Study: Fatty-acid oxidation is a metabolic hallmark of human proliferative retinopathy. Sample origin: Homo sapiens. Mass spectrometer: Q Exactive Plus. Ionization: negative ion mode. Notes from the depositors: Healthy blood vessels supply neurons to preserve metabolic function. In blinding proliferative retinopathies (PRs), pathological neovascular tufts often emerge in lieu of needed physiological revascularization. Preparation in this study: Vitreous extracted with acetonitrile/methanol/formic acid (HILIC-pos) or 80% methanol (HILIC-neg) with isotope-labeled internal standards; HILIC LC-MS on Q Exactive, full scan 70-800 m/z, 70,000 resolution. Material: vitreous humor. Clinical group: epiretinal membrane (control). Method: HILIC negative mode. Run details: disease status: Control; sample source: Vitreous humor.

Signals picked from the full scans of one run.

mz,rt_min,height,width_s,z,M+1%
357.170,4.38,2.7e5,4,-,-
553.338,4.38,2.2e5,11,-,-
321.197,4.38,2.0e5,4,-,-
447.276,4.38,1.8e5,2,-,-
331.000,4.39,1.8e5,9,-,-
174.955,4.39,1.7e5,2,-,-
528.355,4.39,1.7e5,2,-,-
213.075,4.39,2.7e5,15,-,-
619.349,4.39,1.7e5,2,-,-
508.317,4.40,3.4e5,12,-,-
245.028,4.40,1.9e5,4,-,-
103.004,4.40,1.4e6,2,-,-
174.041,4.40,6.8e5,7,-,-
448.260,4.40,2.1e5,5,-,-
164.028,4.40,1.9e5,6,-,-
478.271,4.40,1.7e5,8,-,-
498.315,4.41,3.6e5,26,-,-
214.082,4.41,2.5e5,12,-,-
382.249,4.41,2.1e5,1,-,-
426.295,4.41,2.0e5,9,-,-
249.038,4.41,1.7e5,2,-,-
207.080,4.41,1.7e5,2,-,-
496.281,4.41,1.5e5,4,-,-
509.313,4.41,2.5e5,7,-,-
307.028,4.41,1.6e5,2,-,-
365.242,4.41,1.5e5,2,-,-
450.323,4.42,2.9e5,27,-,-
468.304,4.42,2.1e5,4,-,-
141.012,4.42,1.4e6,6,-,-
523.328,4.42,4.1e5,27,-,-
250.108,4.42,3.0e5,32,-,-
513.329,4.42,2.3e5,4,-,-
140.963,4.42,2.1e5,21,-,-
195.025,4.42,2.1e5,4,-,-
306.149,4.42,2.0e5,8,-,-
580.387,4.43,2.0e5,6,-,-
147.030,4.43,1.6e5,4,-,-
141.028,4.43,2.7e5,5,-,-
178.088,4.44,1.8e5,3,-,-
135.024,4.44,2.2e5,2,-,-
482.320,4.44,1.7e5,5,-,-
99.007,4.45,1.9e6,1,-,-
156.013,4.45,1.1e6,24,-,-
141.012,4.45,1.3e6,7,-,-
149.046,4.45,5.0e5,5,-,-
212.084,4.45,3.0e5,15,-,-
71.014,4.45,2.2e5,2,-,-
136.033,4.46,1.8e6,5,-,-
217.033,4.46,1.3e6,5,-,-
203.018,4.46,5.0e5,4,-,-
464.310,4.46,1.7e5,5,-,-
157.012,4.46,1.0e6,5,-,-
212.065,4.46,3.8e5,11,-,-
293.049,4.46,1.6e5,2,-,-
207.059,4.46,1.6e5,12,-,-
506.302,4.46,1.6e5,3,-,-
137.034,4.46,4.1e5,4,-,-
299.036,4.46,1.9e5,2,-,-
220.008,4.46,1.6e5,4,-,-
75.009,4.47,8.8e5,5,-,-
141.006,4.48,2.0e5,4,-,-
117.019,4.48,2.0e5,5,-,-
507.296,4.49,2.0e5,6,-,-
261.127,4.49,1.9e5,5,-,-
145.098,4.50,1.5e6,5,-,-
442.271,4.50,2.8e5,26,-,-
432.265,4.50,2.3e5,6,-,-
195.058,4.50,1.6e5,1,-,-
470.033,4.50,1.5e5,2,-,-
510.295,4.50,1.7e5,2,-,-
199.171,4.50,1.6e5,3,-,-
119.017,4.51,1.5e6,20,-,-
494.302,4.51,1.1e6,30,-,-
434.300,4.51,7.5e5,29,-,-
267.091,4.51,3.5e5,30,-,-
239.059,4.51,1.9e5,2,-,-
673.377,4.51,1.5e5,1,-,-
99.006,4.51,1.8e6,2,-,-
364.239,4.51,7.8e5,29,-,-
169.012,4.51,2.7e5,4,-,-
424.260,4.51,2.2e5,14,-,-
472.300,4.51,1.8e5,2,-,-
497.313,4.51,1.2e6,27,-,-
87.009,4.51,7.8e5,5,-,-
155.046,4.51,2.7e5,4,-,-
453.287,4.51,2.1e5,10,1,30
243.031,4.52,2.0e5,12,-,-
249.977,4.52,1.7e5,10,-,-
141.012,4.53,1.2e6,7,-,-
175.035,4.53,3.8e5,16,-,-
471.297,4.53,6.0e5,26,-,-
426.295,4.53,1.6e5,2,-,-
175.037,4.54,4.3e5,7,-,-
454.271,4.54,2.8e5,22,-,-
116.072,4.54,2.7e5,21,-,-
448.260,4.54,1.9e5,3,-,-
207.080,4.54,1.7e5,4,-,-
108.996,4.54,1.1e6,15,-,-
152.023,4.55,3.4e5,7,-,-
255.233,4.55,5.1e5,48,-,-
119.035,4.55,2.1e5,15,-,-
307.028,4.55,1.6e5,1,-,-
212.086,4.56,3.8e5,23,-,-
383.234,4.56,2.0e5,24,-,-
233.029,4.56,1.9e5,4,-,-
287.098,4.56,1.5e5,16,-,-
195.058,4.56,1.5e5,4,-,-
406.250,4.56,3.5e5,26,-,-
365.223,4.57,6.5e5,29,-,-
540.355,4.57,1.7e5,9,-,-
181.051,4.57,2.1e5,5,-,-
382.202,4.57,1.8e5,3,-,-
263.107,4.58,2.5e5,27,-,-
283.029,4.58,1.6e5,2,-,-
381.010,4.58,1.6e5,6,-,-
212.061,4.58,1.6e5,2,-,-
99.006,4.58,1.9e6,2,-,-
451.308,4.58,3.7e5,28,-,-
141.026,4.58,3.6e5,8,-,-
141.024,4.58,1.0e6,2,-,-
418.249,4.59,2.0e5,11,-,-
449.292,4.59,1.1e6,28,-,-
408.284,4.60,7.3e5,29,-,-
507.295,4.60,1.7e5,2,-,-
179.038,4.60,1.6e5,8,-,-
414.255,4.60,2.9e5,21,-,-
169.018,4.61,3.8e5,31,-,-
71.014,4.61,1.6e5,2,-,-
129.019,4.61,3.7e5,6,-,-
141.028,4.61,2.0e5,14,-,-
207.059,4.61,1.7e5,7,-,-
347.212,4.61,1.5e5,10,-,-
94.981,4.62,1.9e6,6,-,-
467.302,4.62,8.2e5,28,-,-
463.307,4.62,5.8e5,29,-,-
475.307,4.62,3.7e5,26,-,-
489.323,4.62,1.7e5,3,-,-
178.044,4.62,1.7e5,5,-,-
567.356,4.62,1.6e5,2,-,-
390.255,4.62,7.6e5,30,-,-
175.036,4.62,4.3e5,7,-,-
212.065,4.62,4.2e5,17,-,-
117.001,4.62,3.7e5,23,-,-
599.381,4.62,3.2e5,28,-,-
299.063,4.62,2.4e5,11,-,-
141.029,4.62,1.8e5,9,-,-
528.355,4.62,1.6e5,7,-,-
208.073,4.63,1.5e6,30,-,-
119.017,4.63,1.5e6,11,-,-
218.006,4.63,1.9e5,10,-,-
286.105,4.63,4.1e5,13,-,-
213.074,4.63,2.5e5,11,-,-
461.292,4.63,2.4e5,10,1,16
365.242,4.63,1.5e5,5,-,-
416.270,4.64,4.3e5,27,-,-
476.339,4.64,3.9e5,25,-,-
538.346,4.64,2.6e5,27,-,-
207.080,4.64,1.6e5,5,-,-
507.333,4.64,1.6e5,2,-,-
257.070,4.65,1.6e6,24,-,-
113.022,4.66,1.5e6,3,-,-
76.970,4.66,6.6e5,13,-,-
459.313,4.66,4.0e5,26,-,-
480.286,4.66,3.2e5,26,-,-
272.089,4.66,2.9e5,14,-,-
420.265,4.66,2.7e5,27,-,-
450.276,4.66,2.1e5,16,-,-
199.171,4.66,1.6e5,1,-,-
99.007,4.66,1.7e6,1,-,-
493.318,4.66,9.5e5,28,1,29
391.239,4.66,2.4e5,24,-,-
202.054,4.66,2.0e5,13,-,-
141.012,4.66,1.1e6,2,-,-
194.053,4.66,6.3e5,31,-,-
85.027,4.66,1.7e5,6,-,-
235.064,4.67,1.9e5,15,-,-
519.333,4.67,1.8e5,13,-,-
175.051,4.68,4.9e5,29,-,-
211.010,4.68,2.9e5,16,-,-
157.033,4.68,2.6e5,13,-,-
130.944,4.68,1.5e5,1,-,-
382.202,4.68,1.5e5,5,-,-
175.033,4.68,1.8e5,2,-,-
253.075,4.69,7.0e5,30,-,-
453.287,4.69,1.6e5,4,-,-
200.989,4.69,9.7e5,17,-,-
225.080,4.69,5.6e5,30,-,-
291.102,4.69,2.6e5,17,-,-
209.073,4.69,2.5e5,29,-,-
391.257,4.69,1.5e5,1,-,-
194.057,4.69,9.1e5,30,1,18
334.144,4.69,2.8e5,9,-,-
175.053,4.69,1.7e5,10,-,-
208.069,4.70,9.0e5,30,-,-
76.970,4.70,6.4e5,1,-,-
113.022,4.70,1.1e6,1,-,-
201.026,4.70,7.2e5,35,-,-
299.006,4.70,3.6e5,31,-,-
175.050,4.70,3.4e5,11,-,-
476.291,4.71,2.4e5,8,-,-
233.046,4.71,2.1e5,8,-,-
202.987,4.71,1.5e5,7,-,-
174.059,4.71,4.1e5,30,-,-
141.012,4.72,9.0e5,7,-,-
489.323,4.72,1.7e5,3,-,-
116.027,4.72,2.0e5,21,-,-
214.079,4.72,1.7e5,8,-,-
76.970,4.73,5.9e5,1,-,-
207.080,4.73,1.5e5,4,-,-
205.054,4.74,3.5e5,31,-,-
301.096,4.74,2.4e5,4,-,-
488.287,4.74,1.7e5,5,-,-
96.976,4.75,1.6e6,1,-,-
108.996,4.75,1.4e6,12,-,-
129.056,4.75,8.1e5,20,-,-
115.040,4.75,6.1e5,11,-,-
267.036,4.75,2.4e5,8,-,-
383.120,4.75,1.8e5,3,-,-
365.110,4.75,1.6e5,6,-,-
101.024,4.75,1.2e6,2,-,-
71.014,4.75,6.8e5,3,-,-
283.264,4.75,2.4e5,3,-,-
514.303,4.76,2.6e5,6,-,-
155.010,4.76,1.9e5,2,-,-
129.019,4.76,1.7e6,2,1,6
76.970,4.76,1.0e6,2,-,-
147.030,4.76,1.2e6,4,1,8
234.025,4.76,2.2e5,3,-,-
75.009,4.76,1.9e5,3,-,-
101.024,4.77,1.3e6,3,-,-
163.025,4.77,5.5e5,4,-,-
103.004,4.77,4.6e5,4,-,-
83.014,4.77,2.6e5,3,-,-
181.009,4.77,1.6e6,9,1,6
156.997,4.77,1.4e6,3,-,-
156.013,4.77,1.1e6,13,-,-
78.966,4.77,7.4e5,3,-,-
255.016,4.77,6.8e5,3,-,-
110.992,4.77,5.9e5,3,-,-
97.976,4.77,5.4e5,3,1,15
119.035,4.77,4.3e5,4,-,-
105.019,4.77,4.1e5,4,-,-
100.969,4.77,3.9e5,2,-,-
122.022,4.77,3.7e5,7,-,-
95.980,4.77,2.3e5,5,-,-
249.038,4.77,2.1e5,5,-,-
328.985,4.77,1.9e5,4,-,-
234.921,4.77,1.8e5,3,-,-
178.945,4.78,7.3e5,2,-,-
287.043,4.78,7.1e5,3,-,-
190.965,4.78,6.2e5,2,-,-
158.993,4.78,2.9e5,2,-,-
117.019,4.78,2.4e5,4,-,-
189.969,4.78,2.1e5,3,-,-
286.974,4.78,1.8e5,3,-,-
120.415,4.78,1.6e5,6,-,-
378.173,4.78,1.5e5,6,-,-
232.925,4.78,6.6e5,4,-,-
99.971,4.78,6.3e5,2,-,-
156.943,4.78,5.5e5,3,-,-
246.981,4.78,4.8e5,4,-,-
177.949,4.78,3.9e5,2,-,-
204.971,4.78,2.6e5,3,-,-
274.060,4.78,1.9e5,4,-,-
175.953,4.79,6.9e5,3,-,-
85.029,4.79,3.3e5,3,-,-
253.002,4.79,2.5e5,3,-,-
199.171,4.79,1.6e5,4,-,-
233.924,4.79,1.5e5,3,-,-
108.996,4.79,1.2e6,2,-,-
287.052,4.79,6.6e5,3,1,9
111.020,4.79,6.0e5,3,-,-
198.990,4.79,3.5e5,3,-,-
246.940,4.79,2.2e5,5,-,-
132.996,4.79,2.1e5,12,-,-
154.999,4.79,1.7e5,3,-,-
113.022,4.80,1.6e6,13,1,4
142.999,4.80,9.4e5,3,-,-
71.014,4.80,7.5e5,4,-,-
157.123,4.80,4.5e5,79,-,-
100.934,4.80,3.7e5,20,-,-
227.076,4.80,2.0e5,4,-,-
155.947,4.80,2.9e5,5,-,-
85.029,4.80,2.7e5,2,-,-
214.082,4.80,2.5e5,3,-,-
90.986,4.80,2.2e5,8,-,-
365.110,4.81,1.5e5,4,-,-
301.096,4.81,2.4e5,3,-,-
220.065,4.82,4.1e5,6,-,-
175.051,4.82,3.9e5,8,-,-
117.001,4.82,3.7e5,6,-,-
211.010,4.82,2.7e5,6,-,-
138.020,4.82,2.2e5,2,-,-
263.107,4.82,1.8e5,5,-,-
535.328,4.82,1.5e5,2,-,-
291.008,4.82,2.8e5,8,-,-
116.037,4.82,1.9e5,7,-,-
451.307,4.82,1.7e5,4,-,-
519.333,4.82,1.5e5,3,-,-
141.012,4.83,9.6e5,8,-,-
141.012,4.83,9.5e5,7,1,6
351.094,4.83,3.1e5,4,-,-
459.312,4.83,2.9e5,8,-,-
141.029,4.83,2.2e5,4,-,-
141.003,4.83,1.7e5,4,-,-
673.378,4.83,1.6e5,2,-,-
553.338,4.83,1.5e5,3,-,-
175.018,4.83,1.0e6,5,-,-
469.029,4.83,2.2e5,4,-,-
233.046,4.83,1.7e5,3,-,-
207.059,4.83,1.6e5,6,-,-
141.006,4.83,1.6e5,4,-,-
365.223,4.83,3.9e5,7,-,-
467.302,4.83,3.4e5,6,-,-
202.054,4.83,2.6e5,2,-,-
383.120,4.83,1.7e5,3,-,-
541.339,4.83,1.6e5,4,-,-
143.022,4.84,1.0e6,1,-,-
257.046,4.84,4.6e5,9,-,-
434.300,4.84,4.5e5,6,-,-
463.307,4.84,3.1e5,5,-,-
209.073,4.84,2.3e5,4,-,-
475.307,4.84,2.2e5,3,-,-
83.036,4.84,1.9e5,3,-,-
309.083,4.84,1.8e5,6,-,-
334.144,4.84,1.7e5,2,-,-
454.271,4.84,1.5e5,2,-,-
449.292,4.84,4.8e5,6,1,24
174.060,4.84,3.0e5,6,-,-
291.102,4.84,2.3e5,6,-,-
432.265,4.84,1.9e5,2,-,-
581.371,4.85,2.0e5,4,-,-
414.255,4.85,1.9e5,2,-,-
635.360,4.85,1.8e5,3,-,-
171.028,4.85,1.6e5,2,-,-
257.070,4.85,9.7e5,6,-,-
253.075,4.85,6.3e5,38,-,-
175.050,4.85,3.3e5,7,-,-
123.012,4.85,2.1e5,4,-,-
450.276,4.85,2.1e5,4,-,-
495.304,4.85,1.9e5,3,-,-
200.989,4.86,9.8e5,27,-,-
493.318,4.86,5.9e5,8,-,-
497.313,4.86,4.5e5,6,1,26
299.117,4.86,3.7e5,9,-,-
364.239,4.86,2.9e5,4,-,-
599.382,4.86,2.2e5,6,-,-
523.328,4.86,2.2e5,4,-,-
525.343,4.86,4.2e5,6,-,-
212.086,4.86,3.0e5,2,-,-
435.276,4.86,2.5e5,4,-,-
235.112,4.86,1.7e5,6,-,-
691.388,4.86,1.7e5,4,-,-
489.285,4.86,1.5e5,2,-,-
468.286,4.87,7.3e5,6,-,-
267.091,4.87,2.9e5,7,-,-
554.372,4.87,2.7e5,6,-,-
299.063,4.87,2.4e5,8,-,-
476.339,4.87,2.0e5,6,-,-
277.028,4.87,1.9e5,2,-,-
418.249,4.87,1.6e5,3,-,-
433.297,4.87,1.9e6,8,-,-
512.331,4.87,7.0e5,53,-,-
390.255,4.87,5.8e5,6,-,-
416.270,4.87,3.4e5,7,-,-
215.074,4.87,3.2e5,45,-,-
481.318,4.87,2.5e5,6,-,-
492.286,4.87,2.2e5,3,-,-
494.320,4.87,2.0e5,6,-,-
480.286,4.87,2.0e5,5,-,-
293.790,4.87,1.9e5,4,-,-
183.188,4.87,1.7e5,3,-,-
406.250,4.87,1.7e5,2,-,-
195.025,4.87,1.6e5,3,-,-
222.976,4.87,1.5e5,3,-,-
175.017,4.88,1.7e6,6,-,-
272.089,4.88,2.6e5,3,-,-
538.346,4.88,2.2e5,5,-,-
222.998,4.88,3.2e5,9,-,-
83.014,4.88,1.8e5,1,-,-
121.030,4.89,4.3e5,54,-,-
539.323,4.89,1.6e5,1,-,-
90.028,4.89,2.1e5,2,-,-
102.020,4.90,9.2e5,8,-,-
158.912,4.90,7.5e5,7,-,-
160.912,4.90,6.8e5,7,-,-
136.991,4.90,2.5e5,11,-,-
191.039,4.90,2.4e5,7,-,-
258.031,4.90,2.1e5,4,-,-
112.988,4.90,7.7e5,9,-,-
157.033,4.90,2.9e5,9,-,-
83.014,4.90,2.3e5,1,-,-
118.015,4.90,1.9e5,4,-,-
72.993,4.90,1.8e5,4,-,-
551.359,4.90,1.7e5,7,-,-
395.022,4.91,1.8e5,1,-,-
130.015,4.91,1.7e5,5,-,-
369.086,4.92,7.3e5,10,-,-
383.102,4.92,2.5e5,4,-,-
212.061,4.92,1.5e5,2,-,-
